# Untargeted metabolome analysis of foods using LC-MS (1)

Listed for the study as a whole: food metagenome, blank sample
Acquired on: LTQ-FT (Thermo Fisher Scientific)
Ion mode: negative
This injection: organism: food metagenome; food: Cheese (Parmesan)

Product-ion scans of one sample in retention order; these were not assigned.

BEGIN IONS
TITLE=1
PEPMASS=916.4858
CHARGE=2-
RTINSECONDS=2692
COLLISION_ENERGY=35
901.7792 100
766.2608 93
801.1769 45
794.7400 26
893.1879 25
892.4872 24
895.7635 22
809.7264 21
638.4415 16
818.6779 15
838.7178 15
745.3409 11
792.3776 10
898.9177 9
829.8319 8
886.6898 8
757.4673 6
1176.5394 5
880.5776 5
758.2271 4
759.2654 4
875.6003 4
688.0214 4
884.3747 4
767.1494 4
824.0648 4
716.6423 4
871.3517 3
803.4941 3
902.6134 3
1532.8243 3
793.1078 3
639.6502 3
810.6194 2
804.2278 2
881.2735 2
END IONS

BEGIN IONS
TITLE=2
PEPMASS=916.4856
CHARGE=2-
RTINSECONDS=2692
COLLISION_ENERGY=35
766.1091 100
901.6801 90
892.6826 37
800.9343 31
809.6778 19
794.5219 17
638.3948 16
688.1682 13
895.5206 12
801.5500 9
838.5651 9
818.4910 8
792.2690 8
745.1458 8
757.5038 7
795.1605 7
886.5008 6
803.6747 5
898.5663 5
1176.5879 5
736.5193 5
716.4705 5
880.5745 5
786.0552 4
887.1227 3
759.2731 3
871.4910 3
775.0835 3
823.8784 3
1146.5323 3
884.3521 3
896.2186 2
780.1979 2
819.2180 2
773.4596 2
1532.7415 2
END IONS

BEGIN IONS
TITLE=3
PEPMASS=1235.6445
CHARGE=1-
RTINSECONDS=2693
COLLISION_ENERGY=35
1217.5858 100
559.3669 25
918.5461 11
674.4951 11
1173.6591 5
1089.7017 4
656.4913 4
448.4002 3
460.3577 2
900.5675 2
1107.6104 2
END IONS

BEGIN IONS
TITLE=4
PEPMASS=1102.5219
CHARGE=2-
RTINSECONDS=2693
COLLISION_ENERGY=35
1038.8093 100
1081.1906 15
1915.8195 12
1039.6711 11
1916.8948 7
1963.7706 5
673.3033 5
493.2568 5
674.3743 4
916.7029 4
1072.2192 4
1834.6637 4
1835.8586 3
1786.9226 3
1064.6797 3
1059.4919 3
1787.8175 3
1914.6598 3
917.7079 3
1962.7467 3
1082.0615 3
1050.3896 2
1063.6536 2
1470.7938 2
1917.9836 2
END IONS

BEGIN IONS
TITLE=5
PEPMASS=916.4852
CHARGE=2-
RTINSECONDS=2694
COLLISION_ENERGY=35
901.7590 100
766.2208 90
892.8237 48
801.1806 45
794.7151 24
895.7253 19
818.7276 19
638.4690 16
809.6859 15
838.7410 14
745.2385 9
792.1924 8
880.7015 6
886.8675 6
1176.5977 6
902.5933 6
898.9462 6
687.9478 5
688.6097 4
758.0149 4
829.8528 4
736.8355 4
716.3854 4
759.3697 4
780.3092 3
803.7965 3
1532.7838 3
793.0564 3
757.3779 3
639.5529 3
767.2276 3
893.5943 3
871.9462 3
786.1840 3
875.5432 2
775.2924 2
END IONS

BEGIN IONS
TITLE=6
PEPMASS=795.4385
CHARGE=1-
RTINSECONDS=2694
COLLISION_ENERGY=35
508.3744 100
552.3381 72
456.4274 68
680.3831 67
312.2190 23
309.2801 22
570.4261 19
260.2823 17
242.1467 17
440.3184 16
599.2800 13
484.3804 11
356.1199 10
555.3311 9
777.4793 9
751.3995 7
259.2944 4
439.3484 4
599.9503 4
636.5441 3
765.2235 2
222.1712 2
224.1597 2
END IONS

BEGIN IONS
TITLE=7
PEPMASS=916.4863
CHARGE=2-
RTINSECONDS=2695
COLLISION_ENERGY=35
766.1133 100
901.6012 90
892.7234 64
801.2090 45
895.6930 29
794.5184 25
638.4575 22
818.5402 22
902.2029 21
809.5661 18
838.5551 16
792.2830 14
688.1396 12
898.8333 10
1176.5813 9
744.9799 9
757.3118 8
875.5445 7
773.4376 7
795.1380 6
829.5773 6
745.5924 6
823.5972 6
880.4265 6
800.5988 6
803.5679 6
1532.7955 5
810.1689 5
780.1572 5
886.4948 5
786.0814 5
716.4573 5
871.5353 4
759.2858 4
814.6192 4
639.5367 4
END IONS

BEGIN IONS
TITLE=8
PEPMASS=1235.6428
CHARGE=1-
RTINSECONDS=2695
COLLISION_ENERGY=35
1217.5955 100
559.4347 25
918.5199 10
674.4301 10
1089.6594 8
1173.6597 6
656.4196 4
900.5591 3
448.3178 3
1107.5950 2
803.5869 2
989.6097 2
END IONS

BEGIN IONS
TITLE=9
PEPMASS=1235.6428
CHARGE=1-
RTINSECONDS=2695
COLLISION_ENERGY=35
1217.5962 100
1218.5992 73
559.4053 33
674.4291 16
918.5170 13
1089.6665 9
560.4377 8
919.5691 7
675.4894 5
1173.6028 5
1090.5532 4
431.3091 4
1174.6313 3
900.4775 3
656.3844 3
1107.6858 3
460.4258 3
989.6918 2
902.6046 2
448.3010 2
1032.4886 2
END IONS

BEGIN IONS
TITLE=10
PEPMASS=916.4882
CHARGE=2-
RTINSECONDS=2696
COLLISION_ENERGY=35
766.0549 100
901.5544 96
892.6795 67
801.0836 61
794.7197 36
902.2022 27
766.6769 25
809.6604 23
818.7629 23
638.4470 20
895.5031 20
886.5643 16
745.0215 15
791.9581 12
688.1441 12
838.5596 11
1176.5969 9
898.8768 9
803.7244 8
880.5356 7
896.1570 7
757.5049 6
731.5899 6
774.9350 6
736.2521 5
829.4999 5
759.0156 5
756.8321 5
779.9072 5
785.9566 4
1532.9261 4
871.5994 4
875.6415 4
797.5903 4
716.5410 4
773.5566 3
END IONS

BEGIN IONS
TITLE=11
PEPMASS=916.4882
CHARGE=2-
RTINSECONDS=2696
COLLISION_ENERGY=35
901.7855 100
766.2324 93
801.2301 36
892.5670 30
893.1919 30
794.7783 28
895.8107 24
818.8204 19
638.5255 13
792.3738 12
809.5961 12
745.2977 11
688.2142 9
839.1613 9
838.4926 8
886.9537 8
810.2188 6
880.6459 6
871.8828 6
898.8261 6
829.7680 5
803.5097 5
757.5455 5
1176.6022 5
775.1655 3
804.1152 3
902.6047 3
773.6807 3
1177.6111 3
785.9230 3
824.1268 3
823.4865 3
767.1309 3
639.5092 3
884.0262 3
716.3956 2
END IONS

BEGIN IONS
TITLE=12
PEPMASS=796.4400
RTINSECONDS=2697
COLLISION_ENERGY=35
508.3988 100
680.3629 86
456.3558 83
552.2956 71
509.4831 29
242.1380 24
309.1708 22
599.4407 22
440.4781 18
484.3060 18
260.1541 17
457.3880 14
570.3953 13
553.3799 12
681.4310 11
312.2553 9
555.4168 9
356.0793 7
441.4457 5
600.4194 4
243.1165 3
751.3826 3
439.2994 3
777.4263 3
411.3790 3
571.4868 2
END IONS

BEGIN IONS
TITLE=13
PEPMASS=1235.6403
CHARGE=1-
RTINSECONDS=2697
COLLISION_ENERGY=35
1217.6245 100
1218.6232 53
559.3925 26
918.5367 14
674.4498 13
1089.5167 7
560.4360 7
919.5798 4
675.4253 4
1173.5823 4
656.4373 4
900.4972 3
1090.5114 3
1174.6970 3
431.2945 3
460.3540 2
448.3408 2
END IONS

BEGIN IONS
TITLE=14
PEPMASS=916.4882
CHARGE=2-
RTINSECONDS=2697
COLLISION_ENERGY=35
901.8327 100
766.6565 65
766.0364 47
892.8102 46
801.2683 44
794.7836 29
895.7965 22
818.7393 17
902.6328 16
809.7693 16
638.4827 16
838.7755 14
893.6467 13
688.1136 13
899.1108 10
792.3078 9
757.6606 8
745.6591 6
744.9747 6
802.1367 6
896.6656 6
887.0312 5
880.9194 5
803.7615 5
824.2260 5
1176.6604 5
795.6697 4
886.3785 4
810.7897 4
829.8037 4
773.7340 4
639.5331 4
819.6527 3
775.2806 3
887.7299 3
1177.5852 3
END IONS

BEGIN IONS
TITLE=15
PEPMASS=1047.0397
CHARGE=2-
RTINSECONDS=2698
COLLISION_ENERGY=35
917.1644 100
1834.7931 36
1835.9197 27
868.8994 26
1364.6471 22
1029.4573 17
1030.0728 15
972.9098 12
635.5914 12
1365.7629 12
1816.8651 12
711.4522 11
1011.4578 8
1737.8801 7
918.1113 6
973.6646 6
1817.8014 6
1738.8381 5
1016.8022 5
895.1615 4
1836.9003 4
981.9797 4
850.4830 4
1271.6360 3
354.2522 3
869.5947 3
914.5969 3
908.2468 2
1160.5508 2
541.3945 2
1012.5701 2
712.5443 2
1321.1553 2
451.1822 2
END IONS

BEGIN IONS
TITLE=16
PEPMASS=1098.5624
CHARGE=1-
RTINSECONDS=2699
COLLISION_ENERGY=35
983.5320 100
1080.4565 31
721.5907 13
869.5782 13
877.5206 11
965.4456 11
607.4014 8
477.4419 6
836.5947 5
756.4635 5
592.4866 4
659.4333 2
703.4492 2
END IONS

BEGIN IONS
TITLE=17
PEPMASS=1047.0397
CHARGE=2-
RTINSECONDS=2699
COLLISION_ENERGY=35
917.1674 100
1834.7952 43
868.7261 36
1029.4744 36
1364.5353 28
1835.9281 26
973.1377 17
1816.7032 14
1737.8553 12
711.3896 11
1817.7400 11
869.6757 10
1030.0867 9
1011.6832 9
1365.6725 9
635.4014 8
982.2451 8
1739.0109 7
895.0157 7
815.1483 5
1386.5925 5
354.3812 4
1007.2537 4
859.9666 4
914.5374 4
1016.1737 4
1370.5870 3
1477.7413 3
982.9015 3
766.4905 3
900.2695 3
693.1676 3
1719.5588 3
806.0063 3
336.1169 3
862.2000 3
END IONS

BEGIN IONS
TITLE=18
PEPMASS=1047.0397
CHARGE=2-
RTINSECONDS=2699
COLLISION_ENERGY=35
917.3156 100
1835.8577 39
1834.8995 32
1030.2292 28
918.1437 25
1364.6475 21
868.8490 20
1836.8295 18
1029.5426 17
1365.6703 17
711.5038 16
869.5812 13
973.3153 13
1817.8710 12
635.6241 10
1816.9119 9
815.3213 7
1011.6398 6
1737.8815 5
1818.8346 5
914.6229 5
973.9834 5
1738.9685 5
982.5344 4
712.4589 4
926.3143 4
1366.7313 4
1720.8070 3
860.5531 3
1271.8003 3
908.8020 3
1012.5505 3
1739.9054 3
1038.2147 3
636.7033 3
354.3746 3
END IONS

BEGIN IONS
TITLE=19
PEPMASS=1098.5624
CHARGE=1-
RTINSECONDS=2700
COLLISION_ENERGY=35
983.5740 100
984.5559 56
1080.4629 34
1081.5974 22
869.4528 14
721.4460 12
965.5527 11
877.5087 10
966.5258 7
607.4422 7
878.5054 7
477.4570 7
870.5845 6
722.5842 4
836.5354 4
756.5768 4
592.3822 3
659.3549 3
608.5208 3
505.2788 3
522.3013 2
END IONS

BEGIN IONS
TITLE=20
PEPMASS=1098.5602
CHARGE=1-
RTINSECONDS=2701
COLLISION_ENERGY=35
983.5055 100
1080.4730 34
721.5300 13
877.6083 12
869.4248 11
965.5155 11
607.4375 8
477.4328 6
592.4342 4
756.5403 4
836.5544 3
END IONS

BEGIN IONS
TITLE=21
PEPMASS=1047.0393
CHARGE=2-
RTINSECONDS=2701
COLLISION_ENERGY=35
917.2452 100
1029.7621 48
1834.8322 45
1835.8783 29
868.8151 28
1364.6333 26
711.4412 17
973.0681 14
1365.8301 14
1737.8469 13
1816.7836 13
1817.8710 11
635.4215 7
1011.6941 7
1998.3143 7
1738.7903 7
1836.9532 6
1028.9491 5
869.7307 5
1271.6619 5
981.5518 5
918.1548 4
895.4058 3
815.4166 3
354.3067 3
926.1106 3
1953.2903 3
908.1482 3
900.5366 3
636.1760 3
1038.1467 2
1030.7023 2
914.6273 2
1237.7141 2
859.8815 2
1320.7649 2
END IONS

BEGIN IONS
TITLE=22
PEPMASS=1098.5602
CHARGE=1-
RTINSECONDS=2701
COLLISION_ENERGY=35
983.4897 100
984.5122 74
1080.4124 34
1081.5178 25
721.4467 12
877.5583 11
869.5052 10
965.5687 10
607.3225 9
878.6351 9
870.5573 9
722.4621 8
966.6493 7
477.3482 7
756.4372 5
608.4550 4
757.5796 4
592.4625 4
836.4733 3
703.5604 3
868.8038 3
837.5449 2
END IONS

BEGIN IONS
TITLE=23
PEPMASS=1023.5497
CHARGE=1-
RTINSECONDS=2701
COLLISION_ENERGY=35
894.5248 100
408.3840 14
1005.6484 9
979.6678 9
555.4595 8
779.5363 6
651.3435 3
390.4531 3
825.5098 3
961.6045 3
294.2220 2
END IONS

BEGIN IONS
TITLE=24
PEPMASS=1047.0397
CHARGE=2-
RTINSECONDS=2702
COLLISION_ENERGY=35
917.1804 100
1834.8743 44
1029.6259 39
868.7902 30
1835.9026 25
1364.6460 16
1737.9359 13
711.4327 11
1816.8185 11
1817.7823 10
973.3467 10
815.0612 7
1365.7559 6
1011.5687 6
1738.8910 5
635.2901 5
1370.7023 4
1016.3743 4
914.6516 4
1320.7948 3
869.7367 3
636.2927 2
1271.9999 2
354.2041 2
983.1375 2
1271.2725 2
693.3539 2
451.3734 2
END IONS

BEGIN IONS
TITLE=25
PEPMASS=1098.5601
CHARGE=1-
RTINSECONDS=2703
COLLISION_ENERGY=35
983.5127 100
1080.4380 32
869.4360 15
877.5104 13
965.6010 12
721.4436 12
607.3929 8
477.4092 6
756.4565 5
836.4387 4
592.4009 3
659.3428 3
END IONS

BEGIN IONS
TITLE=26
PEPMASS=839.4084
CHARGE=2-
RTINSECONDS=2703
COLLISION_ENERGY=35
822.0767 100
815.7617 49
808.7208 25
824.4625 25
807.2213 21
825.1204 16
631.6827 13
1263.7694 11
782.1829 10
812.9920 10
773.7984 10
798.2460 10
732.4187 9
1291.4977 8
813.6790 8
818.4984 7
369.2411 7
809.8596 7
666.6382 6
806.4614 6
765.1716 5
1264.7631 5
1292.6357 4
774.5515 4
733.0692 4
756.4803 3
816.5286 3
819.1552 3
723.4843 3
800.9229 2
712.0109 2
717.6133 2
799.7447 2
END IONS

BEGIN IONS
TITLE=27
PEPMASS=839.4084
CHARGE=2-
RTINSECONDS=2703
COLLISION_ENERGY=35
821.9207 100
824.7344 70
822.6254 68
816.1107 51
815.5082 50
807.1584 46
809.2252 36
808.4283 27
631.6375 25
813.2097 22
732.9971 18
773.9252 15
818.4605 14
1263.6295 13
782.2546 13
830.6517 13
732.3762 12
666.6732 10
819.1540 10
810.0245 9
1291.5446 9
825.5601 9
1264.5635 9
797.9094 8
798.6344 8
1292.6049 7
369.2501 7
774.5474 7
742.8135 5
759.0558 4
654.1740 4
717.6772 4
765.2335 4
750.3817 4
723.6115 3
767.0583 3
END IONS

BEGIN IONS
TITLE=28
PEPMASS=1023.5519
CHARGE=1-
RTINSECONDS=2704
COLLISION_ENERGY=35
894.6188 100
408.4221 18
1005.5027 15
555.5060 8
779.4929 8
979.5938 7
390.3612 4
961.6411 4
294.2773 3
825.5012 3
651.3943 2
END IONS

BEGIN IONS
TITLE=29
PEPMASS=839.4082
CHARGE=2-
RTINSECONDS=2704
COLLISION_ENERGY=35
822.0638 100
815.7221 50
824.4570 31
808.6915 25
806.8434 18
825.0772 17
813.1513 14
732.5989 14
631.5944 12
1263.5872 10
798.2219 9
773.8671 9
807.5447 7
782.0367 7
818.3760 6
666.6832 6
369.2571 5
765.1011 5
1291.5934 5
819.0538 5
1264.6803 4
809.8143 4
723.8239 4
782.6371 3
799.7792 3
717.7086 3
766.9733 3
830.6799 3
1333.6074 3
774.6251 3
756.5641 2
816.6165 2
1292.6313 2
657.8832 2
803.8970 2
END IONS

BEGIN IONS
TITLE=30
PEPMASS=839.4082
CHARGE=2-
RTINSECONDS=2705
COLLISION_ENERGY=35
821.9081 100
824.7547 68
815.7775 62
822.6342 61
809.2610 27
808.5084 26
732.6650 25
631.6201 25
774.1883 22
806.8625 22
807.6180 16
818.7131 16
813.6532 16
1263.8296 13
798.2367 12
816.5500 11
666.7587 11
765.3536 11
1291.5651 11
812.9273 10
369.2943 10
781.9297 9
1264.7045 9
830.6337 8
723.7161 7
825.7009 7
782.6033 6
717.8582 6
1292.4181 5
800.5974 5
1263.1460 4
654.1789 4
767.1534 4
657.6793 4
766.0135 4
773.3797 3
END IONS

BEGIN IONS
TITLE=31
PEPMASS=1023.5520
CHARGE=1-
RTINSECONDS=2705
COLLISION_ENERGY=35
894.5503 100
408.3428 16
1005.5085 13
555.3906 8
979.6260 7
779.5629 6
651.3182 5
390.3800 4
961.6367 2
825.5625 2
END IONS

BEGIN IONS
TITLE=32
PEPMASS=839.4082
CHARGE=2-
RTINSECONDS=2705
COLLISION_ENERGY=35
821.9197 100
822.6782 83
824.7564 76
815.7907 72
808.7503 44
631.6586 25
774.1068 24
732.6138 22
807.7354 22
830.6871 21
806.8782 19
809.7107 18
825.6441 17
782.2800 16
1263.5767 15
818.7298 15
813.7206 13
816.5081 12
369.3372 11
1264.6589 11
812.9025 9
797.9404 9
798.7263 8
765.7139 8
1291.6533 8
817.1237 7
666.5101 6
756.6766 6
733.5731 6
823.8159 6
632.5596 5
1292.5784 5
723.5641 5
810.6821 5
831.5225 5
718.2304 5
END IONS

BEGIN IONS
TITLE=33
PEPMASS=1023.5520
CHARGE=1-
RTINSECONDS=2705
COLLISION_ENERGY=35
894.5625 100
895.6056 82
408.3584 25
1005.5769 13
1006.5439 10
555.4435 9
409.3710 7
980.7266 7
651.2240 5
779.4166 5
390.4247 5
979.5748 5
556.5287 5
294.2796 4
780.4714 4
652.1719 3
961.6245 2
END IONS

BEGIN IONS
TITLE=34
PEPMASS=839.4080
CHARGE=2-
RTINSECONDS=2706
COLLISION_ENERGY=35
821.8546 100
824.6725 73
815.7637 70
808.6240 48
822.4925 44
806.8254 29
631.5704 24
813.1851 22
732.4775 18
1263.6012 18
818.6843 17
782.2469 17
798.1655 15
1291.6456 13
774.1103 12
666.5893 12
807.5862 12
369.2909 11
1264.5999 9
765.2640 9
809.8593 8
1292.6439 8
800.6946 5
717.5955 5
733.1019 5
1274.6698 4
803.9951 4
756.6422 4
773.3513 3
750.4843 3
816.5770 3
830.6695 3
1107.7460 3
758.9783 3
723.4720 3
1273.6372 3
END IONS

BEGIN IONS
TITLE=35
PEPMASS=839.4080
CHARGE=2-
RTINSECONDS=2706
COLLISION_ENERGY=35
821.9792 100
815.8148 55
822.8439 40
808.8111 38
825.2626 30
824.4952 26
806.7859 20
813.2918 19
732.6458 18
631.6019 17
807.6890 13
1263.6161 10
818.9791 10
774.0612 10
782.2495 10
797.9723 9
666.6435 9
1291.6395 8
1264.6814 7
816.6348 7
830.7515 7
798.6049 7
369.3263 6
1292.6740 5
765.1342 5
809.9922 5
766.1321 4
773.4214 4
801.4513 4
818.1809 4
813.9722 4
774.7529 4
800.5200 3
758.8445 3
742.6710 3
717.9312 3
END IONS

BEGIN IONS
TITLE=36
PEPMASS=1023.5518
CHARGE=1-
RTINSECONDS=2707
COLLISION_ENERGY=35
894.5841 100
895.5278 50
408.3354 20
1005.5276 13
555.4636 8
1006.4733 8
779.4998 6
979.5784 5
651.3744 5
980.6628 4
390.4145 4
409.4280 4
780.5021 3
556.5236 2
294.2608 2
END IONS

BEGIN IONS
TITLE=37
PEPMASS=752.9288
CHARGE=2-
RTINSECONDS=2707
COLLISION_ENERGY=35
732.2191 100
879.6619 71
744.5435 57
745.1834 32
349.3033 29
880.6613 28
553.9088 18
862.5583 17
863.5356 7
554.5191 6
1316.7731 5
897.6152 5
614.8867 5
615.5521 5
734.5917 4
350.2472 4
1108.6050 4
1361.6707 3
1360.8658 3
606.7612 3
735.7151 3
481.3038 3
632.9417 3
467.4632 2
837.7759 2
898.7488 2
722.3970 2
865.4379 2
1317.7837 2
1205.6775 2
631.9676 2
END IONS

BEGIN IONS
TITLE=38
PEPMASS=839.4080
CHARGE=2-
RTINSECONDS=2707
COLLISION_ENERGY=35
821.8821 100
822.7033 87
824.7663 70
815.7726 70
808.8128 50
732.5903 30
830.6696 27
809.7482 25
807.7576 25
631.6083 25
806.8714 25
825.7152 19
816.7335 19
818.8183 16
1263.7408 13
774.0170 13
813.7500 13
813.0241 12
782.2444 11
774.6236 10
798.2520 10
1291.6404 8
666.3803 8
765.0695 8
823.5941 7
369.2821 7
1264.6105 7
1292.6849 7
800.2248 6
733.5969 6
765.9688 5
773.3989 5
819.6503 5
831.5610 5
783.1047 5
717.7373 4
END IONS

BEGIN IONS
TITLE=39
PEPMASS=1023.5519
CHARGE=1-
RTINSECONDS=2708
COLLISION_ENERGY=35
894.5624 100
895.5515 71
408.3330 23
1005.5117 12
1006.5200 11
555.4648 10
779.4731 6
409.3272 6
390.3706 6
979.6370 6
980.7268 5
651.3517 5
780.4437 4
556.5436 4
294.2585 3
961.5327 3
END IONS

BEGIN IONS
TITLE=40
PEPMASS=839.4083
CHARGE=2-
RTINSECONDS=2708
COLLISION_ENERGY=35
822.1637 100
824.7952 43
815.7643 40
808.7194 26
732.6351 17
823.1528 14
806.9157 13
809.7608 13
807.6561 13
830.7510 12
816.6158 11
782.2141 10
813.2623 10
774.6154 8
1263.5978 8
666.7822 8
631.3973 8
773.7358 8
632.1146 7
825.6208 7
798.5943 7
369.3234 6
819.3034 5
783.0836 5
723.9525 5
1264.5892 5
1291.6744 4
1292.5891 4
797.9084 4
818.3297 4
831.5715 3
667.7516 3
765.2353 2
759.0566 2
814.0549 2
800.9012 2
END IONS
